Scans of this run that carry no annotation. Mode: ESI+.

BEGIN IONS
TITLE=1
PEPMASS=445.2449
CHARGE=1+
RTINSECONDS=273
359.1440 6
369.3964 8
381.9132 6
385.3787 15
387.0750 8
399.3315 9
409.2098 15
427.2687 100
428.2803 12
429.1941 61
END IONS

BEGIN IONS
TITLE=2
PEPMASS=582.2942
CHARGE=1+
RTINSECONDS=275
495.1374 100
497.0262 4
522.1954 6
563.5160 7
564.3029 10
565.2904 6
582.2907 15
END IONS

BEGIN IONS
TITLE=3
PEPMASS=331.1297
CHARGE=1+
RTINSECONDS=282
175.0347 59
181.0370 8
186.1158 10
227.1197 9
231.1291 34
252.9500 29
271.0809 18
275.1441 100
285.2318 11
313.2281 52
END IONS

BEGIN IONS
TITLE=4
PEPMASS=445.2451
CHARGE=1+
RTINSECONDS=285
220.9299 11
333.1189 27
362.9109 16
385.1847 45
387.0577 30
401.0556 9
409.2045 20
427.2597 100
428.4772 18
429.1516 97
END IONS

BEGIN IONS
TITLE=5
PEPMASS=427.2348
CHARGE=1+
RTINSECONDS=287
111.0431 5
111.0726 6
121.1001 14
139.1113 35
185.1169 100
203.1275 17
245.7938 6
286.8554 6
302.2375 5
409.3105 17
END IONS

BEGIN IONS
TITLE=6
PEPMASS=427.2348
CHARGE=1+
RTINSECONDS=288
185.1053 60
203.0880 16
269.1686 17
297.1494 19
313.3524 7
315.3532 100
345.0453 10
408.4285 7
409.3330 50
410.3181 27
END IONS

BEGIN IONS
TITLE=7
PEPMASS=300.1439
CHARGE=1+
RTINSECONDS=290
179.1691 31
215.2689 18
257.0277 41
258.9201 19
261.0244 21
264.3268 32
272.1330 17
281.2747 20
282.2179 100
283.2827 86
END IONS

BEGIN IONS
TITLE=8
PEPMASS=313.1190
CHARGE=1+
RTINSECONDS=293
83.1071 57
175.0467 27
227.0926 6
239.1750 9
253.2328 7
257.0456 100
267.2569 5
295.3307 12
END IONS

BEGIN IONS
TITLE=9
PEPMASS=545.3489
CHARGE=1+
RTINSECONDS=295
96.0803 100
97.0836 28
112.9503 5
184.0729 9
345.1348 10
375.1807 13
377.1980 23
377.9104 6
383.0211 6
515.4319 6
END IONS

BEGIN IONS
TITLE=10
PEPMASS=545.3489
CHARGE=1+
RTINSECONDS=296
385.1812 16
429.3232 16
463.2523 15
485.0394 58
487.0431 28
488.1696 15
501.0638 36
509.2475 14
527.1636 100
528.1013 19
END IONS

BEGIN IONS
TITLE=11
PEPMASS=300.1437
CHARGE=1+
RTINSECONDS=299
131.1735 10
214.8489 19
223.8628 11
228.1368 14
234.2273 20
240.1341 20
240.9974 19
254.2632 17
258.8974 44
283.1867 100
END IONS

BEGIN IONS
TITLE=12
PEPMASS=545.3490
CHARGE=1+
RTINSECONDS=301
429.0085 18
449.2501 16
463.0825 33
485.0911 61
487.2525 40
488.9135 24
501.0587 30
526.8015 70
527.4885 94
545.3503 100
END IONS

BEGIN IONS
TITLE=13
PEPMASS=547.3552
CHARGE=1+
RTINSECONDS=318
371.2914 5
487.1114 9
489.2381 12
499.1426 20
505.0956 5
528.7061 35
529.4617 97
530.3749 100
541.2932 18
END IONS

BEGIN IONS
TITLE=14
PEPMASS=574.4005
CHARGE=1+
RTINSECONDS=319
487.9911 21
488.9408 16
492.6000 17
514.2894 17
530.7789 15
537.3649 20
555.5558 45
556.4854 100
557.3776 61
574.3943 40
END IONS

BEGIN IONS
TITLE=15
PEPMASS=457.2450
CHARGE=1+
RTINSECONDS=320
128.9532 23
156.1381 84
164.9203 20
343.2655 21
372.1676 24
374.9361 27
411.2687 14
421.3471 17
438.3510 14
439.3546 100
END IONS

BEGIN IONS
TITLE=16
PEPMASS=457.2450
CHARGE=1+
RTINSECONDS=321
343.3149 4
397.0221 13
398.0456 5
399.1899 23
403.3253 5
411.3397 6
413.3101 12
415.8945 6
421.2868 8
439.2757 100
END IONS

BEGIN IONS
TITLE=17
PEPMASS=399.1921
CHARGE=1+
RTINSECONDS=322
129.0095 5
199.1594 18
255.2419 19
273.1922 7
299.1311 100
339.0979 7
343.1494 74
381.3160 20
END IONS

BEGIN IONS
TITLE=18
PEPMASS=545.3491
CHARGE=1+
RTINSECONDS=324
137.1821 24
288.9489 14
485.1795 100
485.9670 23
487.2089 27
501.0157 24
505.1320 41
509.3686 45
527.5172 94
542.1175 24
END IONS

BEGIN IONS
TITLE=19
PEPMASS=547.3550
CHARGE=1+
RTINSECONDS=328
371.2751 5
487.1622 12
499.2082 5
528.6024 30
529.4387 100
530.3634 86
538.6741 10
547.3601 37
END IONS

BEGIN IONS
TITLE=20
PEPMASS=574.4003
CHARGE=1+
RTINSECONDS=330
404.2675 10
488.3409 44
493.0533 15
514.2377 14
514.9734 12
529.5493 11
555.4385 40
556.4968 100
557.3224 30
565.6548 12
END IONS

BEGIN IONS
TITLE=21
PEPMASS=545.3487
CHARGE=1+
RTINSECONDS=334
152.0520 9
184.1962 9
213.1383 19
345.3173 15
485.3140 45
499.5282 18
509.6715 21
510.2799 19
527.4970 100
528.5373 19
END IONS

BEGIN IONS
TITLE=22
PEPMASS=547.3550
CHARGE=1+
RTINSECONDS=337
353.2062 4
371.1980 6
465.1777 5
487.2565 14
488.2628 8
489.2337 5
528.6329 23
529.4091 100
530.4659 89
538.1384 19
END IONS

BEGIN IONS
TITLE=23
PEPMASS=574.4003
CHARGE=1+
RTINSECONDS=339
425.8508 25
432.3032 22
488.1995 100
514.1314 55
515.2084 28
516.0988 23
555.4965 67
556.4596 77
557.3862 58
565.3098 51
END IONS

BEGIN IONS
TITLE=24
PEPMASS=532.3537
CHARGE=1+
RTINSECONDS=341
319.1073 4
375.1714 100
431.2336 84
487.2964 33
532.3539 6
END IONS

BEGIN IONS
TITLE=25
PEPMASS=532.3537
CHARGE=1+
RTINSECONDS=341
431.1840 24
487.2094 100
END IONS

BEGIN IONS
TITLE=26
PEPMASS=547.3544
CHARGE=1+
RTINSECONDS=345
336.2217 4
371.1518 5
474.9957 7
487.1709 13
488.5048 4
528.5836 15
529.4173 100
530.3658 86
538.1971 82
538.9497 19
END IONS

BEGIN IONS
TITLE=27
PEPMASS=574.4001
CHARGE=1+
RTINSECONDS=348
385.3069 10
487.3778 13
488.2997 27
514.1619 10
515.1005 8
537.9291 12
555.4885 23
556.5065 100
557.4373 52
565.2620 11
END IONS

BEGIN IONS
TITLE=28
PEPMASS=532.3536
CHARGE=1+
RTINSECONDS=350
431.1746 23
487.2417 100
515.3333 7
END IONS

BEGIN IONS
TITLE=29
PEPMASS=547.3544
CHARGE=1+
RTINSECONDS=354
371.2148 6
475.3139 7
487.1969 18
488.0422 7
528.5152 18
529.3773 99
530.3604 100
538.2529 40
538.8746 14
END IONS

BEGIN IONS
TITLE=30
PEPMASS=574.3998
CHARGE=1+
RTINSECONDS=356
446.2412 15
455.2206 32
487.3017 24
488.3889 80
514.1887 17
529.3433 23
542.1538 16
555.4599 36
556.5635 100
557.3076 39
END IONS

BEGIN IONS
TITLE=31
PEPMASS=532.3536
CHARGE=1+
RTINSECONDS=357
431.2468 23
487.2456 100
515.3415 27
END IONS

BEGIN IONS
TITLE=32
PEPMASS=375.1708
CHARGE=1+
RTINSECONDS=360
263.0468 59
264.0501 5
319.1092 100
320.1129 12
375.1722 66
END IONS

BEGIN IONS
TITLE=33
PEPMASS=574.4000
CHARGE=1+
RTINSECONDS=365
291.1599 15
455.3261 13
481.1244 47
487.4804 62
488.3328 100
516.3325 14
555.4823 22
556.5067 57
557.5972 15
565.2375 62
END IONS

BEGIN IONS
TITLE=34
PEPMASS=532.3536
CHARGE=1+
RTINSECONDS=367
375.1715 100
431.2336 86
487.2965 31
532.3547 6
END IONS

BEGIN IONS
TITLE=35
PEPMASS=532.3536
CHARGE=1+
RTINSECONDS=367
431.1747 23
487.2532 100
END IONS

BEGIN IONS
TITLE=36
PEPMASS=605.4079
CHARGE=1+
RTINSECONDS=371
546.3973 17
547.2908 100
586.6637 6
587.4847 12
588.4314 5
END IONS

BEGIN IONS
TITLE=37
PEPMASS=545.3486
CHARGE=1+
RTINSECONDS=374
184.0944 38
345.2416 15
415.2459 12
429.1677 12
459.0280 16
484.6964 13
487.2699 16
526.4382 48
527.3071 100
528.2066 31
END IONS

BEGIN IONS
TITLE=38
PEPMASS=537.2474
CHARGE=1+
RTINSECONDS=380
379.2671 14
477.1938 10
479.0980 42
501.4649 14
504.0596 26
518.4608 15
519.4266 100
520.2255 55
528.1122 52
529.0019 18
END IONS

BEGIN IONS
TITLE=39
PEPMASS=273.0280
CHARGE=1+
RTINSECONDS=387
127.0786 30
146.9905 100
161.1481 7
188.9810 20
193.0981 11
206.9683 19
243.0193 24
254.9932 9
END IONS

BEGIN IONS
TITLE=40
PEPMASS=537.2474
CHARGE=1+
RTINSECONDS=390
255.2305 7
477.4236 8
479.2008 100
501.4176 12
504.0722 7
518.4294 11
519.4104 36
520.1171 27
528.0830 24
528.9772 14
END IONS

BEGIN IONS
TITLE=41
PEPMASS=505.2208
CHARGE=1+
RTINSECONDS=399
363.2571 8
407.2559 17
445.2220 100
446.2203 30
467.3292 9
468.4168 52
469.4002 31
486.4112 78
487.3997 84
488.2833 17
END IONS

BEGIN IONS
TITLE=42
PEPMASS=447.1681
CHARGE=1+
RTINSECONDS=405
223.0112 26
259.0453 31
272.2039 24
279.0790 25
335.0536 49
336.1912 96
391.0630 100
392.0636 81
429.3239 26
430.3464 20
END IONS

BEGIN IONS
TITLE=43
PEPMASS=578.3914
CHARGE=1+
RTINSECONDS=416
147.1395 15
165.1301 17
211.1639 13
279.2368 10
349.2749 12
520.3286 42
541.4661 20
542.4066 10
559.4822 100
560.4717 75
END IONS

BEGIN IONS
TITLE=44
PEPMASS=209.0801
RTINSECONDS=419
148.9627 100
166.9981 53
190.9881 87
END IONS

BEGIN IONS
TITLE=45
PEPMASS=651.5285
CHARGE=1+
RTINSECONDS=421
163.1114 17
184.0727 8
219.1738 100
539.1934 8
593.3379 8
595.2571 34
END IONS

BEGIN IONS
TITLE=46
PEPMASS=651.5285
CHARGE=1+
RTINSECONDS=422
219.0881 36
591.4116 5
593.3992 15
594.5843 6
595.2576 100
633.4271 21
634.4517 7
END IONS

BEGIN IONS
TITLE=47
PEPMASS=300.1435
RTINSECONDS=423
150.1248 12
151.1838 27
168.1812 13
215.1797 20
242.2407 8
242.8735 19
244.2623 33
268.1891 63
282.1560 100
283.2027 25
END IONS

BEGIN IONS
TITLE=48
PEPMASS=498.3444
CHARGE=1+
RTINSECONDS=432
184.0484 100
185.0349 40
186.0194 19
478.5223 6
479.2977 82
480.2792 76
END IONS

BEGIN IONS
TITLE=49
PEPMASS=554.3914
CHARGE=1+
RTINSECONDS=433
283.9679 4
287.1968 6
495.3404 4
496.3431 81
498.3012 6
518.3262 5
535.6418 8
536.5032 17
537.3922 100
END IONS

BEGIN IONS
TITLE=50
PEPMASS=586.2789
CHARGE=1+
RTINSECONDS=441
305.1376 5
339.4064 8
340.3013 5
361.1956 10
528.1782 100
567.4189 16
568.4752 21
569.4166 8
END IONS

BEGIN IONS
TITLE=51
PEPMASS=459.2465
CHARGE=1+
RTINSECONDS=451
146.9168 21
313.2800 22
314.3601 2
335.2492 4
403.1808 1
415.2100 6
441.2929 4
442.3296 3
459.2417 100
END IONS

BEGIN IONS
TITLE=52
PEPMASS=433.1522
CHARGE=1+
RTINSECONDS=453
215.1145 8
223.0815 7
244.9662 8
271.2107 10
279.0651 28
320.9687 26
335.1381 77
377.0383 100
END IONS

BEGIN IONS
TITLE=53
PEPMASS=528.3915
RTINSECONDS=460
104.1065 44
184.0728 100
510.3806 10
528.3925 38
END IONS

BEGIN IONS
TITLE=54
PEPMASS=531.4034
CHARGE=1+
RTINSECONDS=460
104.1065 41
105.1099 12
184.0728 100
185.0764 35
186.0772 21
512.3906 5
513.3941 10
531.4044 16
END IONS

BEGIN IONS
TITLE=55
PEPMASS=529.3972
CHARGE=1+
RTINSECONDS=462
184.0674 35
185.0826 6
511.4542 63
512.4019 100
END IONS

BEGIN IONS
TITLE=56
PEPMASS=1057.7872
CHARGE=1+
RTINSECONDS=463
104.1066 49
184.0729 80
511.3878 17
529.3983 100
END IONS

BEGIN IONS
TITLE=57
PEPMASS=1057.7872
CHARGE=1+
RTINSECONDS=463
511.4207 15
528.7856 7
529.4197 100
543.4346 7
632.5324 33
END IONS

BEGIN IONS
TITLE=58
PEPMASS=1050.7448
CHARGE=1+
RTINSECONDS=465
104.1066 62
184.0730 100
504.3444 9
511.3879 10
522.3552 55
529.3985 57
END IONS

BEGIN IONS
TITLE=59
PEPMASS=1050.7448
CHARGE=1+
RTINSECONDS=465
504.2830 16
511.3559 17
522.2986 100
529.3436 99
536.3992 7
543.3256 7
625.4050 32
632.4035 34
END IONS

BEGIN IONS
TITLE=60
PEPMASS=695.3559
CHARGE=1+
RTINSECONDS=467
184.0982 47
307.3591 18
555.9095 43
592.2885 18
599.6306 20
673.6121 30
676.4100 14
677.6044 100
678.5876 59
686.9836 18
END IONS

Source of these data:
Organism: Homo sapiens
Instrument: LTQ Velos ETD
Study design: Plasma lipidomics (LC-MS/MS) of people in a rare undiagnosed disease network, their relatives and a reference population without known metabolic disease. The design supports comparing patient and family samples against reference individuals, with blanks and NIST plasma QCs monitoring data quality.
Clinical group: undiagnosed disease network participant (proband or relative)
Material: blood plasma
Method: LC-MS/MS lipidomics positive mode
Project: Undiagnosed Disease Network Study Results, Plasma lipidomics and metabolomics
